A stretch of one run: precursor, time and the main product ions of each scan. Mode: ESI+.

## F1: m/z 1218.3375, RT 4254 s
# DOMINANT [> 50 %]
609.8665	609.0833
# INTERMEDIATE [10–50 %]
610.7045
# MINOR [≤ 10 %]
591.8040

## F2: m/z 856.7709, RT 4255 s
# DOMINANT [> 50 %]
184.0736
# INTERMEDIATE [10–50 %]
856.7804	185.0773
# MINOR [≤ 10 %]
601.5203	551.5042	545.4963	527.4794	345.2792	313.2739	289.2533	271.2414	264.2680	250.2509	137.1328	125.0001	111.1170	109.1012	97.1012	95.0856

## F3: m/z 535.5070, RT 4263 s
# DOMINANT [> 50 %]
517.5150	481.5787
# INTERMEDIATE [10–50 %]
518.4431	477.1526	475.3918	461.5624	313.3905	307.3123	299.3354	295.2179	289.2954	281.2657	279.2929	263.2213	251.2710	237.2050	225.2335	219.1877	211.2184	191.1469	169.1110	155.1404	151.0573	149.0950	140.9823	135.1018	122.9921	121.0666

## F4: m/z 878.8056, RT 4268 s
# DOMINANT [> 50 %]
579.6389	578.7128
# INTERMEDIATE [10–50 %]
861.9291	605.6699	604.7016	603.7074	577.7436
# MINOR [≤ 10 %]
860.9054	843.9756	633.7427	607.6918	606.6769	580.4162	551.6628	550.6454

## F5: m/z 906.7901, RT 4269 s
# DOMINANT [> 50 %]
625.5172	603.5350
# INTERMEDIATE [10–50 %]
650.5206	622.4900	602.5209	580.5392	265.2530	184.0732
# MINOR [≤ 10 %]
651.5253	649.5163	628.5398	627.5421	623.4932	621.4866	601.5173	600.5071	579.5338	342.3090	341.3047	327.2295	313.2719	311.2374	305.2454	135.1166	121.1016	109.1012	97.1007	95.0852

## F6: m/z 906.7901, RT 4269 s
# DOMINANT [> 50 %]
625.6504
# INTERMEDIATE [10–50 %]
650.6527	622.6087	603.6503
# MINOR [≤ 10 %]
890.9164	889.9199	653.6865	651.6550	649.6408	626.6237	624.8116	623.6104	621.6225	608.7571	607.6673	606.6771	605.6940	604.6696	602.6428	601.6343	600.6947	597.6471	580.7396	579.5750

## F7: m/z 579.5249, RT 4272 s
# DOMINANT [> 50 %]
266.2217	265.2541	239.2240
# INTERMEDIATE [10–50 %]
504.5601	322.2799	321.2746	314.3035	313.2968	267.2163	248.2238	247.2271	240.2011	151.0864	149.0725	137.0605	135.0512
# MINOR [≤ 10 %]
323.3089	249.2103	222.2167	221.1742	166.1237	165.1326	163.0948	150.1110	136.0524	125.1479	123.0502	121.0410

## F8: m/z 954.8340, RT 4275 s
# DOMINANT [> 50 %]
937.8962	936.9175
# INTERMEDIATE [10–50 %]
655.6369	654.6284	653.6434	652.6766	651.6296	632.6677	607.6353	606.6315	605.6638
# MINOR [≤ 10 %]
919.9160	918.9061	681.6675	680.7433	633.6740	631.6713	627.6695	626.6301	625.6663	604.8074	370.3685	369.3128	341.4042	339.3125	314.2590	313.2708	295.2183

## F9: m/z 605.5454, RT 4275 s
# DOMINANT [> 50 %]
266.2274	265.2489
# INTERMEDIATE [10–50 %]
530.5891	340.3051	339.3004	322.2946	321.3039	267.2187	248.2255	247.2454	135.0327
# MINOR [≤ 10 %]
548.5697	531.5561	512.5601	341.3081	324.2926	323.2943	293.2941	249.2354	177.1035	165.1090	163.0966	153.0660	151.0736	150.0727	149.0560	137.0579	136.0135

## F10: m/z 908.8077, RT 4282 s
# DOMINANT [> 50 %]
626.6391	625.6816
# INTERMEDIATE [10–50 %]
627.6265
# MINOR [≤ 10 %]
892.9460	891.8245	654.7630	653.6701	652.6442	651.6564	629.6169	628.6487	624.7010	623.6578	607.6863	605.6699	604.6636	603.6812	601.6136	600.5987	599.6862	598.6218	597.7039	579.6599	564.7789	551.7010	341.4211	313.3629	287.2668

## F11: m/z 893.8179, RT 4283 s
# DOMINANT [> 50 %]
875.8824	605.7176	594.6610	593.6243	592.6185	565.6158	564.6301
# INTERMEDIATE [10–50 %]
876.9681	875.0993	835.5410	651.6246	650.7260	637.6914	636.6895	611.6706	610.6346	609.5710	606.6578	604.5787	591.5741	563.6127	555.6020	312.2276	311.2148
# MINOR [≤ 10 %]
652.6186	339.2873	313.2640	293.2597

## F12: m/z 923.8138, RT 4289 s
# DOMINANT [> 50 %]
906.9174	905.9889	578.6225
# INTERMEDIATE [10–50 %]
905.0647	865.8606	863.8858	653.6705	652.5853	651.6869	650.7128	641.7350	640.7040	639.6979	626.7260	625.6998	624.6981	593.7135	591.6952	577.6417	576.6404	575.7539	313.2652
# MINOR [≤ 10 %]
864.7366	638.7806	623.7076	612.7553	369.3854	287.2863

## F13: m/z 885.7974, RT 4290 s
# DOMINANT [> 50 %]
601.6528
# INTERMEDIATE [10–50 %]
868.9199	867.9583	629.6771	628.6790	627.6872	603.6733	579.6660	545.5751	527.6231
# MINOR [≤ 10 %]
867.2318	631.7274	626.6537	617.7175	605.6772	602.6396	600.7859	573.7126	555.6252	540.7331	539.6615	538.6896	537.6988	529.6997	345.3307	341.3672	313.3815	289.2523

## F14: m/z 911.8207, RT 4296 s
# DOMINANT [> 50 %]
894.8662
# INTERMEDIATE [10–50 %]
893.8802	627.6319	612.6271	564.6104	563.6333
# MINOR [≤ 10 %]
799.8557	655.6561	654.6465	653.6159	652.6145	651.6303	638.6605	637.7529	629.6126	628.6572	626.6212	625.7036	611.5934	605.6334	579.6182	565.6116	562.7991	553.6389	551.5511	341.3681	315.3150	313.2469

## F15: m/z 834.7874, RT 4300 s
# DOMINANT [> 50 %]
184.0736
# INTERMEDIATE [10–50 %]
185.0774
# MINOR [≤ 10 %]
800.4009	679.8392	575.5095	563.5135	532.3043	303.9620	186.0786	154.1910	154.0551

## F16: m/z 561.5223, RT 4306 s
# DOMINANT [> 50 %]
543.5685	307.2911	289.2682
# INTERMEDIATE [10–50 %]
295.2040	279.2761	219.2057	205.1714	191.1518	177.0767	163.0257	151.0089	149.0390	136.9888	135.0642	122.9970	121.0015
# MINOR [≤ 10 %]
544.4739	503.1938	305.2498	263.2540	261.2079	237.1436	233.2119	207.1683	195.1172	193.1773	179.1037	165.0674

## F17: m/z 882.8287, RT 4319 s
# DOMINANT [> 50 %]
627.5986	608.6372	607.6436	599.6536	582.5966	581.6236	580.5936	579.5874
# INTERMEDIATE [10–50 %]
865.8610	609.6313	606.6747	601.5760	583.6054	578.6073	577.5862	552.6472
# MINOR [≤ 10 %]
864.9470	823.8143	636.9219	626.7521	612.6739	605.6993	600.6299	573.5904	555.6398	554.6262	553.5450	551.6332

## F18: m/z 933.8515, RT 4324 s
# DOMINANT [> 50 %]
916.9865	634.7263	633.7138	632.6944	605.7133
# INTERMEDIATE [10–50 %]
660.7509	659.6755	649.6251	631.6922	630.7002	608.7316	607.6708	606.6915	604.6708	603.6866
# MINOR [≤ 10 %]
915.9970	899.0495	662.7767	661.7215	658.5659	650.6512	636.7103	635.7294	629.7030	580.6565	579.6235	578.6659	577.7466

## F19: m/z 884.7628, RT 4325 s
# DOMINANT [> 50 %]
627.6415	601.6318	599.6462
# INTERMEDIATE [10–50 %]
628.6401	602.6504	600.6203
# MINOR [≤ 10 %]
867.9337	866.9368	656.7123	655.7184	630.7700	629.6868	606.6592	605.6240	580.7114	579.6565	578.6616	577.6437	574.6893	573.6867	571.6769

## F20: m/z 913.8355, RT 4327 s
# DOMINANT [> 50 %]
896.8801	629.6295
# INTERMEDIATE [10–50 %]
895.9345	657.6700	656.6021	631.6584	628.6551	627.5900	614.7025	603.6267	601.5992	568.6486	567.5991	566.6219	564.6058	563.6184	555.5955
# MINOR [≤ 10 %]
895.1858	655.6160	654.6219	640.6876	639.6909	630.6675	626.6879	613.6564	607.7151	605.6880	573.5703

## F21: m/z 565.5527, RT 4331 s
# DOMINANT [> 50 %]
547.5620	309.3350	281.3198
# INTERMEDIATE [10–50 %]
548.5149	546.5376	529.5063	507.3517	505.5007	308.3257	297.2605	282.3097	263.3210	253.2812	239.2636	235.2879	225.2061	197.2500	183.2204	169.1679	155.1835	141.1190	137.1382	127.0444	123.0283	113.0983
# MINOR [≤ 10 %]
510.7229	267.3150	193.2210

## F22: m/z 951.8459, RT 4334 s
# DOMINANT [> 50 %]
934.9434	668.6965	606.6818	605.6941
# INTERMEDIATE [10–50 %]
934.0127	933.1770	893.8784	867.0323	694.7304	680.6581	670.6971	669.6299	667.6672	666.6752	654.6617	653.7444	652.6138	651.7459	650.6417	647.7460	640.7054	639.5571	626.6618	625.6984	621.7524	604.6666	603.6063	578.6950

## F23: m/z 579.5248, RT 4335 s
# DOMINANT [> 50 %]
266.2036	265.2153	239.1682
# INTERMEDIATE [10–50 %]
504.5327	322.2863	321.2728	267.1889	248.1825	247.1963	240.1702	151.0318	149.0361	137.0346
# MINOR [≤ 10 %]
561.5363	560.5440	323.3637	314.2781	313.2583	249.1994	238.2348	221.2540	165.0648	150.0442	136.0105	134.9998	125.0118	122.9890	121.0051

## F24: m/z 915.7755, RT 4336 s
# DOMINANT [> 50 %]
898.9006
# INTERMEDIATE [10–50 %]
898.0054	896.9709	659.6545	633.6033	631.6173	630.6477	611.6572	587.6253	568.6069	567.6351	566.6218	565.6052
# MINOR [≤ 10 %]
857.2931	677.5403	660.6616	658.7291	642.7170	641.7711	634.6038	632.6479	629.6734	614.6505	613.5882	612.6335	608.7151	605.3679	351.2703

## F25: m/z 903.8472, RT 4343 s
# DOMINANT [> 50 %]
604.6368	603.6527
# INTERMEDIATE [10–50 %]
886.9197	602.6342
# MINOR [≤ 10 %]
885.9164	885.1105	868.8552	845.6291	709.9673	708.9036	646.7457	632.8453	630.7072	629.7363	621.6669	620.6657	619.6625	618.7604	606.7590	605.6183	601.6317	580.7457	579.6351	578.6577	577.6187	576.6320	551.5642	289.3575

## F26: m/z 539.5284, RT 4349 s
# DOMINANT [> 50 %]
301.2992	300.3091
# INTERMEDIATE [10–50 %]
338.3898	282.3170
# MINOR [≤ 10 %]
522.5758	521.5671	408.4686	339.4131	328.3576	298.2860	297.2975	283.2662	281.2740	263.2673	258.2528	227.2460	226.2467	184.1336	183.2262	170.1168	169.1357	155.1299	142.0475	141.0738	127.0171	123.0992	113.1030	99.1208

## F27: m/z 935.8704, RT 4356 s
# DOMINANT [> 50 %]
636.6526	635.6731	634.6717	633.6661	607.6475
# INTERMEDIATE [10–50 %]
918.9420	917.9922	662.6733	661.6994	660.7406	632.6578	608.6391	606.6468	605.6270	604.6277	580.5933	579.5785	578.5917
# MINOR [≤ 10 %]
689.7798	664.7260	663.6822	659.6875	631.6802	581.6156	577.6355	552.5646	551.6360	550.6029

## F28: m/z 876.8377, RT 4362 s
# DOMINANT [> 50 %]
603.6027	577.5787
# INTERMEDIATE [10–50 %]
859.9006
# MINOR [≤ 10 %]
859.0374	631.6098	617.6421	605.6100	591.6555	589.5877	579.6266	578.5292	575.5698	563.5870	551.6578	549.6124

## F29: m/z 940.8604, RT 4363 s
# DOMINANT [> 50 %]
923.9299
# INTERMEDIATE [10–50 %]
655.6996	654.7064	641.7020	595.7280	594.7344	593.7539	591.7171
# MINOR [≤ 10 %]
922.0845	683.7413	682.7214	681.6901	667.7502	658.7838	657.6957	656.7109	653.7151	639.7650	638.7103	629.6896	628.7558	627.6689	626.6662	613.6955	601.6840	600.6290	563.6636	499.4786

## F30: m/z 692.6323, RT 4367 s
# DOMINANT [> 50 %]
356.3890
# INTERMEDIATE [10–50 %]
352.3944	338.3783	184.0734
# MINOR [≤ 10 %]
674.7528	660.7051	380.4256	369.3893	360.4045	293.9267	290.7473	262.9637	242.9435	135.1186	123.1161	109.1010	97.1012	95.0851	92.1282

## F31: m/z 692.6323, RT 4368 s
# DOMINANT [> 50 %]
369.4123
# INTERMEDIATE [10–50 %]
675.7374	674.7482
# MINOR [≤ 10 %]
660.8260	657.7480	656.6476	648.6761	647.6237	646.7084	636.9764	634.8604	634.0455	632.8462	631.8984	618.7166	604.6205	593.6573	580.4909	505.6088	370.3220	312.3062	183.9980

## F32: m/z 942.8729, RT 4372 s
# DOMINANT [> 50 %]
925.9882
# INTERMEDIATE [10–50 %]
925.0835	659.6890	595.7233	594.7256	593.7076
# MINOR [≤ 10 %]
924.0578	687.6801	685.7361	669.7325	668.7431	661.7495	657.6790	656.6904	655.6746	654.6790	643.7388	642.7877	641.6841	640.6748	639.6918	631.6106	621.7938	615.6935	613.7506	592.7291	591.7025	351.3460

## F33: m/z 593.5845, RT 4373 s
# DOMINANT [> 50 %]
309.3277
# INTERMEDIATE [10–50 %]
575.6149	574.8568	533.3738	337.3466	336.4119	325.3520	318.3566	310.3404	308.3385	297.3660	291.2867	290.3407	267.2846	266.3143	253.2568	239.2005	197.2104	183.2210	169.1978	165.0997	155.1261	141.1478	137.0417	135.1234	113.1376
# MINOR [≤ 10 %]
151.0848	127.0758

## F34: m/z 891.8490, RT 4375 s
# DOMINANT [> 50 %]
874.9379	618.6777	592.6453
# INTERMEDIATE [10–50 %]
874.1042	617.6693	606.6204	605.5995	591.6849	590.6784	578.6094	564.6240	563.6176
# MINOR [≤ 10 %]
873.1395	856.0943	833.2186	831.7744	646.7112	645.7395	632.6317	631.7889	620.6911	619.6270	607.7395	604.6249	603.6117	589.6504	577.6016	550.6517

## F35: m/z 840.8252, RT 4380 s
# DOMINANT [> 50 %]
822.8944	567.6384	566.6188
# INTERMEDIATE [10–50 %]
823.8388	783.7646	782.9594	585.5796	565.6556	539.6320
# MINOR [≤ 10 %]
811.9485	805.7443	805.1005	793.7396	780.8840	770.9193	769.8933	763.4738	752.4868	646.9232	595.6044	581.6740	579.5070	559.6356	553.7808	552.6218	551.5016	537.6519	509.6762

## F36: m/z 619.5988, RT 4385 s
# DOMINANT [> 50 %]
363.3769	345.3757
# INTERMEDIATE [10–50 %]
601.6172	364.3324	352.3090	336.3497	335.4125	324.2839	318.3335	317.3283	309.3224	307.3005	289.2318	281.3439	265.3143	247.1909	233.2113	225.2253	219.1818	169.1499	165.1443	163.1295	151.0519	149.0396	135.0287
# MINOR [≤ 10 %]
319.3264	253.2950	177.1084

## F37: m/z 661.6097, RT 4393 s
# DOMINANT [> 50 %]
349.3537	265.2065
# INTERMEDIATE [10–50 %]
643.6592	587.6271	405.4004	397.3315	377.3188	331.3521	323.2984	321.3046	305.2710	303.2659	293.2458	247.1923	239.1699	237.1789
# MINOR [≤ 10 %]
605.6246	425.3706	387.4081	381.4644	341.2892	322.3275	267.2068	179.0678	165.1451	163.0550	151.0356	149.0398

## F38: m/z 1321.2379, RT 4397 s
# DOMINANT [> 50 %]
1018.7710	996.2485	952.7854	470.2201	359.6914	279.9966	221.8771	167.8105	106.8746

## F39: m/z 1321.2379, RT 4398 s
# DOMINANT [> 50 %]
1303.4452
# INTERMEDIATE [10–50 %]
1304.5814	1302.7675	1285.5222	1275.4889	1261.4360	739.0674	710.7971	709.8428	708.8912	694.8110	682.7141
# MINOR [≤ 10 %]
1284.7766	1274.5636	1263.4586	1260.6388	1258.9131	1219.5475	1217.3081	1155.2656	1134.0463	1053.3623	760.8914	732.9409	712.8394	708.1732	704.9187	698.8815

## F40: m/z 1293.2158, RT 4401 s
# DOMINANT [> 50 %]
1275.4606
# INTERMEDIATE [10–50 %]
1276.3098	1257.4492	1233.3936	1231.3282	1041.9259	1039.8669
# MINOR [≤ 10 %]
1274.1757	1247.4222	1246.4116	1236.4210	1230.3718	1217.3856	1205.7053	1203.6198	1179.5168	1092.1436	1032.4510	1005.3790	956.0345	708.7224	706.8645	680.8927	678.6819	666.8691	624.6420	536.7811	327.9094

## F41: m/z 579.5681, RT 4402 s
# DOMINANT [> 50 %]
562.6965
# INTERMEDIATE [10–50 %]
561.5510	560.7906	519.4955	311.3396	309.2777	295.2142	282.2742	267.2914	266.2620	265.2104	239.1978	169.1167	137.0228	123.0398
# MINOR [≤ 10 %]
521.4198	325.2922	323.3485	322.3014	321.2278	297.3376	253.2792	247.2632	240.1933	211.1725	183.1501	151.1029	141.0174

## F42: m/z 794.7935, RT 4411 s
# DOMINANT [> 50 %]
479.5647	451.5509	353.4018
# INTERMEDIATE [10–50 %]
535.6551	521.6085	465.5544	437.5165	423.5017	409.4716	395.4575	381.4317	367.4211	339.3749	325.3571
# MINOR [≤ 10 %]
777.8172	776.8688	563.7510	549.6589	523.5815	480.4244	327.3378	311.3463	297.3049	271.2458	183.9982

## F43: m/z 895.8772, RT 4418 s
# DOMINANT [> 50 %]
796.3021	791.7399	598.5704	581.7729	489.3058	423.7662	353.3908	232.8614	227.9685	161.0527	158.1201	135.1157	134.0209	111.1173	106.9350	105.9799	97.1003	95.0858

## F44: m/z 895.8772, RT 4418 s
# DOMINANT [> 50 %]
878.9306	878.0463	622.7460	621.7319	620.7661
# INTERMEDIATE [10–50 %]
876.9854	835.8523	650.8752	649.8218	619.7582	596.7793	595.6900	594.6966	593.7348	567.6376	565.6943
# MINOR [≤ 10 %]
859.6183	837.8728	655.7912	635.7588	615.8003	608.7734	607.7758	606.6415	579.6367	568.7574	566.6131	564.7271

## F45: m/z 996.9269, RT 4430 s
# DOMINANT [> 50 %]
745.5137
# INTERMEDIATE [10–50 %]
979.0372	970.1812	938.9478	692.6564	691.6489	679.6304	628.5312	401.0376	371.4028	294.3466	168.1356	123.1166

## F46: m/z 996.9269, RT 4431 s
# DOMINANT [> 50 %]
980.0577	979.0107
# INTERMEDIATE [10–50 %]
939.1266	912.0192	723.7343	714.9012	713.8067	712.7877	651.8784	650.7805	647.7581	627.7072
# MINOR [≤ 10 %]
938.4594	937.0477	745.6755	739.8519	738.8335	737.8011	711.7554	697.8671	669.7504	655.8103	649.7904	641.7750	629.7278	628.6471	613.6082	527.6408

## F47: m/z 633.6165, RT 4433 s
# DOMINANT [> 50 %]
377.3851
# INTERMEDIATE [10–50 %]
615.5916	391.4109	373.4110	359.3630	321.3611
# MINOR [≤ 10 %]
573.4374	559.6103	405.4877	387.4381	363.4382	323.3936	297.2502	293.2475	275.2140	265.1989	261.1935	247.1491	233.1390	219.1611	205.2025	179.1201	165.0359	163.1262	151.0487	149.0598	137.0714	135.0228

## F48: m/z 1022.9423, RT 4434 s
# DOMINANT [> 50 %]
1006.0079
# INTERMEDIATE [10–50 %]
1005.1952	937.9155	677.8058	676.7344	675.7316	673.7964
# MINOR [≤ 10 %]
1004.3775	988.0312	965.0305	962.9939	749.7780	739.7628	738.8362	737.7823	735.7839	723.8438	722.7366	721.7370	701.8432	695.8740	667.8416	655.8286	654.5541	653.6785	647.7867	639.6807	611.7352

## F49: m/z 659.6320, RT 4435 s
# DOMINANT [> 50 %]
641.6403	391.4760	377.3922
# INTERMEDIATE [10–50 %]
642.5788	599.5045	405.4346	403.4156	373.4190	359.3718	323.3276	321.3517	265.2136	247.2586	233.2191
# MINOR [≤ 10 %]
601.6324	585.6240	387.4768	349.3525	303.2178	293.3158	289.2060	263.2412	261.1916	251.2033	219.2090	205.1487	191.1574	149.0211

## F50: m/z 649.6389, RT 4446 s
# DOMINANT [> 50 %]
392.4369	374.3992
# INTERMEDIATE [10–50 %]
631.5360	393.4151	391.4331	375.4088	373.4092
# MINOR [≤ 10 %]
365.4444	364.4284	363.3887	347.3528	298.3466	297.2743	276.2987	275.2989	262.2001	248.2009	247.2096	239.1591	234.2383	233.2702	193.1252	191.1674	179.0898	151.0860	150.0543	149.0446	137.0526

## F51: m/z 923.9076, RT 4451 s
# DOMINANT [> 50 %]
906.9164	906.0131	650.6697	649.7172
# INTERMEDIATE [10–50 %]
905.3202	678.7909	677.7784	648.7632	624.7209	623.7357	622.7715	621.6428	578.5084
# MINOR [≤ 10 %]
907.8348	887.8215	866.8768	865.6286	863.8697	664.8307	642.7147	619.6241	593.6873	579.7321	577.5753	553.6348	552.8882	538.5791	524.5533

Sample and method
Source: Homo sapiens
Instrument: LTQ Orbitrap Velos
Run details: method: lipidomics, positive mode; material: Calu-3 2B4 cells; treatment: MERS-CoV delta35 mutant infection; time: 24 hours
Dataset: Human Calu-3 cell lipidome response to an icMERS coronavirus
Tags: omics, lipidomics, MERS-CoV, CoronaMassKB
